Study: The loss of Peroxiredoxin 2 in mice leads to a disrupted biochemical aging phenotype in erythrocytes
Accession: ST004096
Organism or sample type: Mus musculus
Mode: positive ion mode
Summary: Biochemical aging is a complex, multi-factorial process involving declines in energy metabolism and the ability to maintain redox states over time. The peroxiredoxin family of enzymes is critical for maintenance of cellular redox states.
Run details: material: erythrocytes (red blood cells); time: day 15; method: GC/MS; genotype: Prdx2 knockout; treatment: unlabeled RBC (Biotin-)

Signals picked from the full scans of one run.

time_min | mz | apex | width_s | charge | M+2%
5.43 | 133.1 | 2.0e5 | 2 | - | -
5.43 | 205.2 | 1.8e5 | 2 | - | -
5.43 | 59.1 | 1.7e5 | 2 | - | -
5.43 | 224.2 | 1.7e5 | 1 | - | -
5.43 | 252.1 | 1.4e5 | 1 | 1 | -
5.43 | 116.1 | 1.4e5 | 1 | - | -
5.43 | 189.1 | 1.3e5 | 1 | - | -
5.43 | 155.2 | 1.1e5 | 1 | 1 | -
5.43 | 338.1 | 1.0e5 | 1 | - | -
5.43 | 174.3 | 8.5e4 | 2 | - | -
5.43 | 102.2 | 8.2e4 | 2 | - | -
5.43 | 341.1 | 7.6e4 | 2 | - | -
5.43 | 339.2 | 7.6e4 | 1 | - | -
5.43 | 340.2 | 7.3e4 | 1 | - | -
5.43 | 158.1 | 6.5e4 | 2 | - | -
5.43 | 233.1 | 6.5e4 | 1 | - | -
5.43 | 337.2 | 2.3e5 | 1 | - | -
5.43 | 100.0 | 2.3e5 | 1 | - | -
5.43 | 206.0 | 2.2e5 | 1 | - | -
5.43 | 232.2 | 2.2e5 | 1 | - | -
5.43 | 193.1 | 1.6e5 | 1 | - | -
5.43 | 131.1 | 1.6e5 | 2 | - | -
5.43 | 168.1 | 1.3e5 | 1 | - | -
5.43 | 144.1 | 1.2e5 | 2 | - | -
5.43 | 130.2 | 1.1e5 | 1 | - | -
5.43 | 132.3 | 1.1e5 | 1 | - | -
5.43 | 115.0 | 9.6e4 | 2 | - | -
5.43 | 119.0 | 8.5e4 | 1 | - | -
5.43 | 211.1 | 8.2e4 | 1 | - | -
5.43 | 145.0 | 7.9e4 | 2 | - | -
5.43 | 219.4 | 7.9e4 | 1 | - | -
5.43 | 120.0 | 7.8e4 | 3 | - | -
5.43 | 231.5 | 7.7e4 | 1 | - | -
5.44 | 149.1 | 1.1e5 | 2 | - | -
5.45 | 99.1 | 2.1e5 | 2 | - | -
5.46 | 98.1 | 9.9e4 | 2 | - | -
5.46 | 56.1 | 2.7e5 | 2 | - | -
5.46 | 84.1 | 2.1e5 | 2 | - | -
5.46 | 70.1 | 2.7e5 | 2 | - | -
5.46 | 71.1 | 2.6e5 | 2 | - | -
